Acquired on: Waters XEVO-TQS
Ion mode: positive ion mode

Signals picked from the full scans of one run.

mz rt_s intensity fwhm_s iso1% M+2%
836.530 660 1.1e7 44 - -
848.884 660 1.0e7 19 - -
836.210 660 1.0e7 41 - -
822.257 663 2.4e7 70 - -
823.601 663 1.5e7 47 - -
823.729 663 1.3e7 35 - -
836.146 663 1.1e7 28 - -
836.658 663 1.0e7 44 - -
621.722 667 1.3e7 28 - -
610.009 670 1.1e7 66 - -
683.810 670 1.1e7 28 - -
460.223 670 9.9e6 54 - -
850.036 673 4.0e7 85 - -
850.100 673 3.8e7 85 - -
578.644 673 1.7e7 171 - -
711.142 673 1.3e7 212 - -
603.544 673 1.3e7 98 - -
752.298 673 1.3e7 282 - -
836.338 673 1.2e7 51 - -
683.874 673 1.1e7 22 - -
836.466 673 1.1e7 44 - -
850.164 676 3.5e7 82 - -
609.625 676 1.0e7 16 - -
445.885 676 1.0e7 47 - -
849.908 679 2.0e7 76 - -
577.108 682 3.6e7 73 - -
577.172 682 3.5e7 73 - -
849.972 682 3.5e7 85 - -
577.044 682 3.4e7 73 - -
576.852 682 2.1e7 114 - -
578.708 682 1.6e7 89 - -
577.300 686 3.7e7 73 - -
577.492 686 3.5e7 73 - -
577.236 686 3.5e7 73 - -
577.364 686 3.5e7 120 - -
577.428 686 3.4e7 73 - -
577.556 686 3.3e7 76 - -
576.916 686 2.6e7 114 - -
576.788 686 1.4e7 66 - -
489.733 686 1.0e7 22 - -
576.980 692 3.0e7 76 - -
577.620 695 3.3e7 123 - -
577.748 695 2.9e7 146 - -
577.684 695 2.9e7 142 - -
97.753 695 1.2e7 142 - -
459.967 695 1.2e7 51 - -
513.737 698 1.1e7 89 - -
474.370 698 9.9e6 41 - -
606.488 701 1.0e7 25 - -
97.881 705 1.4e7 130 - -
138.857 705 1.3e7 120 - -
528.332 705 1.0e7 47 - -
387.888 705 9.8e6 89 - -
98.074 708 1.3e7 177 - -
138.792 711 1.2e7 161 - -
98.202 714 1.2e7 152 - -
181.431 714 1.2e7 146 - -
752.362 714 1.0e7 114 - -
139.049 717 1.4e7 177 - -
97.625 717 1.1e7 73 - -
305.692 717 1.1e7 155 - -
97.817 720 1.3e7 168 - -
257.103 720 1.2e7 79 - -
199.165 720 1.1e7 177 - -
297.754 720 1.1e7 73 - -
298.202 720 1.0e7 70 - -
298.074 724 1.2e7 98 - -
297.946 724 1.2e7 98 - -
139.177 727 1.5e7 196 - -
157.551 727 1.4e7 152 - -
138.921 727 1.4e7 187 - -
298.138 727 1.2e7 85 - -
256.847 727 1.2e7 85 - -
257.039 727 1.2e7 82 - -
297.882 727 1.2e7 101 - -
199.101 727 1.1e7 168 - -
256.718 727 1.1e7 98 - -
97.689 727 1.1e7 92 - -
138.664 727 1.1e7 120 - -
98.009 730 1.4e7 180 - -
138.985 730 1.4e7 215 - -
98.138 730 1.4e7 161 - -
138.728 730 1.2e7 130 - -
297.818 733 1.3e7 73 - -
298.010 733 1.3e7 104 - -
139.113 736 1.4e7 158 - -
158.319 736 1.4e7 174 - -
256.911 736 1.3e7 98 - -
256.975 736 1.1e7 79 - -
139.241 739 1.2e7 158 - -
97.945 746 1.4e7 165 - -
256.655 746 1.1e7 82 - -
256.590 749 1.0e7 51 - -
198.909 752 1.3e7 130 - -
199.037 752 1.2e7 187 - -
198.973 752 1.1e7 193 - -
257.167 752 1.1e7 63 - -
198.845 752 1.1e7 120 - -
528.204 752 9.8e6 32 - -
297.690 755 1.1e7 89 - -
198.781 755 1.1e7 130 - -
198.717 755 1.0e7 85 - -
584.341 758 1.0e7 73 - -
256.526 758 9.9e6 35 - -
199.229 762 1.0e7 123 - -
460.095 765 1.1e7 123 - -
256.783 768 1.2e7 95 - -
562.386 768 1.0e7 63 - -
540.238 774 1.1e7 85 - -
460.543 774 1.0e7 44 - -
584.533 787 1.0e7 130 - -
460.608 787 9.8e6 47 - -
540.366 790 1.1e7 79 - -
516.682 796 1.0e7 76 - -
540.110 818 1.1e7 82 - -
474.370 834 1.1e7 130 - -
528.396 844 1.1e7 66 - -
239.754 853 1.0e7 73 - -
584.597 860 9.8e6 101 - -
141.930 869 1.0e7 57 - -
